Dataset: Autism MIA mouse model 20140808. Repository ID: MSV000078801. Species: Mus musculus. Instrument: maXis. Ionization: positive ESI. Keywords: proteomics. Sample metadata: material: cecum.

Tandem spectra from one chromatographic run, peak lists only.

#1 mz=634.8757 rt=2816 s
(158.965,34%); (226.953,100%); (264.267,37%); (362.926,54%); (430.915,41%); (548.536,23%)
(597.239,25%); (598.247,22%); (632.443,37%); (633.150,26%)

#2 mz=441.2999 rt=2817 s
(116.996,40%); (273.262,48%); (289.220,44%); (349.226,41%); (371.166,76%); (373.173,35%)
(374.170,50%); (399.414,48%); (408.289,47%); (441.298,100%)

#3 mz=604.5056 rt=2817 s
(164.923,52%); (265.973,32%); (474.247,27%); (545.073,34%); (547.259,41%); (555.191,28%)
(582.047,31%); (601.461,61%); (601.731,33%); (604.503,100%)

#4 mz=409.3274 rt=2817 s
(134.999,37%); (143.080,35%); (172.113,34%); (280.205,38%); (299.072,35%); (339.166,85%)
(343.129,37%); (371.157,72%); (407.327,49%); (409.329,100%)

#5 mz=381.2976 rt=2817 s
(46.034,9%); (158.963,5%); (173.135,5%); (274.958,5%); (336.287,6%); (358.405,5%)
(361.305,5%); (379.257,18%); (379.324,6%); (381.298,100%)

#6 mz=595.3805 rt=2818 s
(121.094,53%); (139.079,53%); (142.941,99%); (164.918,69%); (198.971,50%); (437.193,51%)
(529.244,90%); (592.529,69%); (593.460,55%); (595.383,100%)

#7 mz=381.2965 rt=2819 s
(129.071,5%); (174.937,5%); (242.930,9%); (316.224,6%); (334.227,5%); (344.140,8%)
(346.879,6%); (379.263,25%); (379.366,5%); (381.299,100%)

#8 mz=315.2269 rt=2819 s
(108.954,34%); (213.910,31%); (269.261,48%); (275.896,12%); (292.130,22%); (308.315,55%)
(313.155,29%); (313.259,53%); (315.225,100%)

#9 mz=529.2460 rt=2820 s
(142.934,46%); (166.908,44%); (198.980,100%); (200.001,44%); (226.952,69%); (229.095,56%)
(232.139,40%); (331.141,41%); (514.892,42%); (527.332,63%)

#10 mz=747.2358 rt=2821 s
(226.956,53%); (306.286,43%); (381.325,38%); (430.916,52%); (474.954,50%); (541.256,53%)
(656.251,39%); (701.284,38%); (745.482,53%); (747.240,100%)

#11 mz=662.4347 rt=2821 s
(95.085,69%); (437.220,84%); (524.482,79%); (592.544,71%); (597.239,86%); (599.432,99%)
(621.411,100%); (659.354,89%); (659.525,80%); (662.445,87%)

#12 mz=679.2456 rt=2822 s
(110.096,26%); (164.921,100%); (406.952,29%); (513.232,41%); (537.492,34%); (598.343,23%)
(676.476,24%); (677.428,25%); (677.480,35%); (677.542,53%)

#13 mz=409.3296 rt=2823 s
(142.940,53%); (173.096,46%); (187.038,57%); (245.751,43%); (339.164,50%); (343.133,100%)
(369.398,42%); (391.161,44%); (393.224,55%); (407.317,74%)

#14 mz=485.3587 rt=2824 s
(198.977,34%); (394.021,42%); (396.341,34%); (420.192,37%); (464.264,40%); (482.349,34%)
(482.796,57%); (483.239,34%); (483.351,49%); (485.361,100%)

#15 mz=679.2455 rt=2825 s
(164.922,100%); (324.272,28%); (362.925,28%); (430.901,47%); (612.279,42%); (613.237,25%)
(650.421,42%); (676.344,26%); (677.476,49%); (677.517,37%)

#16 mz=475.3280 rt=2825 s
(90.979,7%); (137.012,7%); (189.112,6%); (208.041,8%); (215.133,18%); (229.139,8%)
(258.186,100%); (259.188,15%); (435.362,11%); (473.403,7%)

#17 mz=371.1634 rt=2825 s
(164.902,25%); (225.001,17%); (232.896,17%); (245.226,21%); (257.234,18%); (264.184,14%)
(304.273,18%); (329.109,25%); (369.263,17%); (371.160,100%)

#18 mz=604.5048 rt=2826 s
(131.014,35%); (214.996,32%); (362.922,50%); (400.150,34%); (402.961,32%); (556.145,34%)
(571.352,34%); (601.462,100%); (602.484,71%); (604.504,52%)

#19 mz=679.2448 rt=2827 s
(94.031,20%); (142.941,26%); (158.956,43%); (164.921,100%); (226.958,54%); (315.234,21%)
(650.919,24%); (661.657,20%); (677.500,48%); (677.544,24%)

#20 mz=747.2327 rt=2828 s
(158.958,46%); (164.922,78%); (226.953,78%); (430.918,100%); (529.234,48%); (567.504,46%)
(655.233,45%); (701.247,82%); (743.625,44%); (745.446,50%)

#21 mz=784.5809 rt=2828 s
(146.982,43%); (226.950,54%); (242.922,34%); (379.254,34%); (446.887,63%); (514.884,43%)
(781.539,39%); (782.502,36%); (782.795,35%); (784.570,100%)

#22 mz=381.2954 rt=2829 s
(106.954,14%); (107.966,13%); (141.067,12%); (158.968,32%); (172.135,18%); (244.911,12%)
(310.824,13%); (315.223,23%); (379.261,63%); (381.301,100%)

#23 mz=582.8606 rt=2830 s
(142.941,76%); (142.972,37%); (174.935,35%); (199.044,37%); (204.085,41%); (242.924,100%)
(363.966,37%); (378.900,60%); (451.193,40%); (515.230,74%)

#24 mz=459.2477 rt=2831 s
(164.140,31%); (166.913,29%); (228.143,37%); (258.919,36%); (328.308,39%); (332.106,40%)
(381.214,34%); (390.274,33%); (419.335,35%); (459.252,100%)

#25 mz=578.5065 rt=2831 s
(106.947,54%); (158.968,100%); (164.920,64%); (169.997,74%); (174.835,61%); (265.044,56%)
(325.009,56%); (373.170,54%); (378.907,54%); (575.404,58%)

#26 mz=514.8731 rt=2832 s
(158.962,50%); (174.943,45%); (216.992,48%); (226.953,49%); (242.928,100%); (339.267,49%)
(375.280,55%); (379.269,57%); (381.375,50%); (512.013,48%)

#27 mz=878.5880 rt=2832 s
(158.974,40%); (164.923,42%); (215.101,43%); (226.948,100%); (312.930,38%); (362.926,42%)
(609.298,43%); (831.430,38%); (837.192,57%); (878.587,41%)

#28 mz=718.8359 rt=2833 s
(158.966,43%); (164.925,55%); (226.952,72%); (242.930,100%); (362.931,45%); (430.916,49%)
(446.886,77%); (447.902,45%); (514.881,59%); (582.877,56%)

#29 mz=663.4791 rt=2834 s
(198.978,53%); (226.948,100%); (258.897,62%); (430.913,58%); (523.476,99%); (529.281,99%)
(621.242,60%); (628.418,71%); (628.922,70%); (661.474,64%)

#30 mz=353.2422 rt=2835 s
(215.824,44%); (295.278,33%); (322.206,32%); (351.154,32%); (351.218,41%); (353.245,100%)

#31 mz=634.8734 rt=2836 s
(158.964,27%); (226.952,100%); (264.268,24%); (362.922,78%); (363.937,37%); (364.947,14%)
(430.919,47%); (498.896,15%); (548.546,16%); (632.434,14%)

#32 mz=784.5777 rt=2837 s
(159.122,42%); (184.078,100%); (242.923,55%); (305.184,35%); (362.934,77%); (380.262,47%)
(451.191,33%); (715.496,44%); (782.588,33%); (784.580,61%)

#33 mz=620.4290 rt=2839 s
(52.070,38%); (210.930,47%); (241.130,45%); (489.209,53%); (584.386,40%); (584.871,43%)
(617.428,57%); (617.467,43%); (618.468,53%); (620.431,100%)

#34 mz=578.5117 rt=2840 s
(164.917,47%); (242.922,41%); (244.921,30%); (310.922,28%); (362.935,27%); (430.908,29%)
(530.207,30%); (556.673,29%); (576.456,36%); (578.510,100%)

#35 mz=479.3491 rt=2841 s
(116.047,49%); (178.101,51%); (194.997,75%); (196.043,55%); (198.983,59%); (241.188,60%)
(247.116,51%); (259.189,97%); (477.178,53%); (479.355,100%)

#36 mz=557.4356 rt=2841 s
(184.954,53%); (226.941,53%); (322.001,50%); (326.168,61%); (353.233,95%); (354.243,70%)
(489.214,100%); (500.197,53%); (555.229,51%); (555.407,55%)

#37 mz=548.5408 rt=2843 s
(164.936,100%); (174.104,50%); (198.972,55%); (264.261,97%); (276.929,51%); (503.215,76%)
(504.230,65%); (513.805,56%); (546.359,63%); (546.391,76%)

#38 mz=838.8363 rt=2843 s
(226.955,100%); (227.961,26%); (294.942,30%); (362.929,25%); (430.922,18%); (566.886,26%)
(634.880,28%); (702.861,42%); (770.844,19%); (770.882,32%)

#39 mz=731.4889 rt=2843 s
(106.952,72%); (184.079,99%); (242.925,68%); (362.921,83%); (597.403,65%); (662.427,100%)
(686.439,71%); (728.512,97%); (729.981,68%); (731.488,100%)

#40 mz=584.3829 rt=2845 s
(142.022,39%); (142.936,58%); (158.962,64%); (174.936,42%); (198.981,41%); (256.925,38%)
(378.896,41%); (466.830,38%); (546.412,36%); (584.383,100%)

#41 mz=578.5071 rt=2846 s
(124.014,22%); (140.908,24%); (142.941,26%); (164.924,22%); (284.912,23%); (371.166,21%)
(440.163,21%); (548.809,21%); (576.401,24%); (578.511,100%)

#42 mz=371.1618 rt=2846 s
(119.092,27%); (149.001,20%); (160.174,18%); (202.775,19%); (220.164,23%); (283.263,18%)
(337.263,17%); (360.661,20%); (369.395,21%); (371.162,100%)

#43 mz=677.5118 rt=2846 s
(115.037,29%); (164.921,75%); (226.952,48%); (315.196,31%); (427.911,29%); (441.338,29%)
(606.418,47%); (675.460,68%); (675.533,34%); (677.516,100%)

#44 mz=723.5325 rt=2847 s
(164.925,23%); (265.965,22%); (588.532,51%); (589.539,18%); (654.103,17%); (685.431,100%)
(686.426,29%); (686.475,17%); (687.432,18%); (721.492,21%)

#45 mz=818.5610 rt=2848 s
(164.009,58%); (174.942,61%); (175.150,52%); (184.077,85%); (226.952,73%); (328.234,56%)
(383.221,49%); (566.871,54%); (749.536,94%); (818.572,100%)

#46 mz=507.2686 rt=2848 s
(195.009,75%); (226.951,75%); (242.928,48%); (256.896,55%); (371.161,69%); (460.275,51%)
(504.370,61%); (504.829,50%); (505.312,52%); (507.268,100%)

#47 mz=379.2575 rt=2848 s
(145.950,13%); (158.960,15%); (182.963,15%); (235.146,14%); (244.025,13%); (244.214,17%)
(244.920,14%); (374.030,12%); (377.298,14%); (379.256,100%)

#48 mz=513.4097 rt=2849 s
(106.951,47%); (158.967,30%); (242.156,26%); (242.923,45%); (243.942,29%); (453.154,26%)
(473.142,27%); (511.394,27%); (511.834,60%); (513.411,100%)

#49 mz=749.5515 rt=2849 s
(158.959,82%); (164.921,68%); (174.944,62%); (226.951,93%); (226.990,74%); (242.928,100%)
(449.298,65%); (530.252,78%); (685.455,82%); (746.480,91%)

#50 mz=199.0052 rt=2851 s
(130.964,44%); (148.977,100%); (150.974,56%); (158.973,31%); (169.076,26%); (178.998,28%)
(182.076,25%); (184.094,24%); (197.104,18%); (199.004,75%)

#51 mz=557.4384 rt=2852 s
(142.941,29%); (158.956,30%); (287.898,30%); (354.242,33%); (489.217,42%); (490.214,39%)
(554.868,45%); (555.021,40%); (555.335,32%); (557.438,100%)

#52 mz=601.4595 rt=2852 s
(232.127,27%); (266.281,29%); (401.301,34%); (401.927,31%); (437.200,34%); (466.896,28%)
(530.260,31%); (531.192,28%); (599.298,31%); (601.461,100%)

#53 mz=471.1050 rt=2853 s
(172.115,60%); (226.947,50%); (265.952,59%); (401.290,34%); (405.283,36%); (461.113,35%)
(468.335,37%); (469.301,52%); (469.380,100%); (471.099,58%)

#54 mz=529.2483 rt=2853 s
(142.938,95%); (198.978,100%); (201.128,62%); (216.988,53%); (226.949,76%); (379.267,53%)
(461.191,54%); (498.329,51%); (526.759,61%); (529.253,63%)

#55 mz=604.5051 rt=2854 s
(197.972,28%); (269.012,24%); (401.306,46%); (416.660,24%); (563.408,25%); (587.626,34%)
(601.467,100%); (602.068,27%); (602.470,52%); (604.506,52%)

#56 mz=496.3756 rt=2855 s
(144.083,15%); (150.973,13%); (158.965,48%); (195.004,11%); (226.953,100%); (242.150,11%)
(362.927,36%); (389.094,11%); (493.994,15%); (496.372,26%)

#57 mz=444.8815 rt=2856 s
(139.091,78%); (142.938,62%); (247.020,66%); (359.252,87%); (365.246,74%); (379.253,66%)
(407.324,100%); (425.241,80%); (426.323,62%); (427.818,66%)

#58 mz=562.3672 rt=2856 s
(264.266,67%); (282.284,44%); (382.824,37%); (401.853,33%); (457.165,35%); (468.823,41%)
(498.803,32%); (548.544,100%); (559.461,33%); (560.370,63%)

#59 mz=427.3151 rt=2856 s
(119.083,16%); (158.920,15%); (191.188,18%); (216.929,18%); (220.939,14%); (262.094,15%)
(342.839,30%); (343.844,19%); (360.854,100%); (378.861,29%)

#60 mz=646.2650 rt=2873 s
(243.172,37%); (371.677,39%); (415.119,36%); (515.680,41%); (563.273,37%); (581.284,68%)
(599.276,48%); (617.652,40%); (622.315,100%); (623.242,54%)

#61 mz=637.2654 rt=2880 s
(177.947,53%); (330.737,63%); (403.377,55%); (464.863,54%); (538.255,60%); (540.240,54%)
(549.994,66%); (577.602,55%); (589.254,100%); (635.244,53%)

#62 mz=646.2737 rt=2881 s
(207.007,81%); (255.171,55%); (317.069,59%); (563.259,68%); (573.973,63%); (576.701,68%)
(581.281,100%); (604.230,66%); (608.162,65%); (622.304,92%)

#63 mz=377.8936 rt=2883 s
(211.204,61%); (286.996,73%); (300.887,100%); (304.045,62%); (304.305,73%); (316.039,71%)
(329.886,71%); (333.872,72%); (336.397,69%); (343.118,68%)

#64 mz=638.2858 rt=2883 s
(390.947,53%); (421.247,51%); (439.971,61%); (472.288,52%); (479.326,62%); (483.201,51%)
(533.276,55%); (534.233,56%); (546.188,53%); (597.286,100%)

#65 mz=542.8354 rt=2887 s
(369.087,40%); (410.836,57%); (424.043,41%); (432.818,36%); (446.866,43%); (457.807,40%)
(464.824,41%); (466.210,38%); (478.074,36%); (498.499,100%)

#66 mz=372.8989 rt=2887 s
(154.989,54%); (318.036,59%); (318.871,100%); (325.401,57%); (328.873,60%); (331.769,57%)
(341.418,74%); (354.881,76%); (356.876,58%); (356.904,68%)

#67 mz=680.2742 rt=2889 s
(195.966,56%); (245.059,64%); (562.380,100%); (575.203,57%); (593.826,78%); (599.264,86%)
(606.193,57%); (633.068,58%); (647.812,62%); (657.266,98%)

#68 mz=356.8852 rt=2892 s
(194.926,66%); (224.900,58%); (260.926,100%); (285.147,67%); (292.357,61%); (293.882,61%)
(325.211,59%); (334.412,68%); (335.216,76%); (338.889,60%)

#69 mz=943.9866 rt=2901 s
(204.087,46%); (279.131,52%); (466.782,50%); (571.927,55%); (578.264,46%); (701.084,46%)
(723.478,48%); (841.434,47%); (879.845,46%); (943.996,100%)

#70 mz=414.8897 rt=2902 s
(59.930,64%); (311.836,57%); (332.389,73%); (335.387,71%); (339.221,67%); (358.092,62%)
(366.871,100%); (370.888,72%); (374.686,61%); (396.884,67%)

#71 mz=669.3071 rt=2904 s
(136.923,56%); (584.246,54%); (595.974,48%); (601.697,45%); (611.752,48%); (621.266,54%)
(627.337,60%); (640.896,45%); (650.307,100%); (666.996,63%)

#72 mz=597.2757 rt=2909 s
(152.055,87%); (191.187,78%); (438.795,86%); (450.076,73%); (549.906,100%); (563.630,84%)
(567.455,89%); (567.891,86%); (577.183,76%); (592.567,87%)

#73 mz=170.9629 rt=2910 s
(101.958,39%); (115.972,50%); (125.975,38%); (130.006,100%); (130.968,32%); (134.943,43%)
(136.968,30%); (137.984,28%); (142.986,30%); (152.952,33%)

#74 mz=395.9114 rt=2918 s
(145.994,45%); (308.377,51%); (321.057,48%); (336.878,46%); (339.141,48%); (358.111,48%)
(359.927,69%); (366.894,47%); (369.893,57%); (377.899,100%)

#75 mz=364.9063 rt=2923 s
(244.067,56%); (260.924,55%); (266.189,65%); (273.016,60%); (287.917,58%); (305.225,60%)
(339.379,68%); (343.387,58%); (347.879,100%); (353.143,62%)

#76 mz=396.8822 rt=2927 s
(212.933,75%); (300.899,70%); (304.894,60%); (305.332,63%); (310.363,59%); (327.107,58%)
(329.950,62%); (336.883,66%); (354.887,100%); (361.407,66%)

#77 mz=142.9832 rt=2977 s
(102.013,32%); (104.000,32%); (106.959,44%); (113.960,35%); (116.964,41%); (120.018,37%)
(124.970,82%); (133.980,100%); (138.953,42%); (142.984,80%)

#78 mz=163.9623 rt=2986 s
(106.959,71%); (115.968,93%); (122.061,31%); (124.975,67%); (125.000,40%); (130.005,35%)
(133.978,100%); (134.007,48%); (134.948,37%); (142.986,77%)

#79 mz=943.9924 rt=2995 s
(158.963,30%); (495.176,45%); (568.831,34%); (641.763,43%); (702.200,42%); (825.601,43%)
(865.301,36%); (865.810,36%); (912.145,34%); (944.003,100%)

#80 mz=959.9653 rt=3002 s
(652.089,18%); (712.782,16%); (806.796,24%); (811.785,20%); (817.358,16%); (905.614,23%)
(919.641,28%); (929.538,16%); (958.453,16%); (959.960,100%)
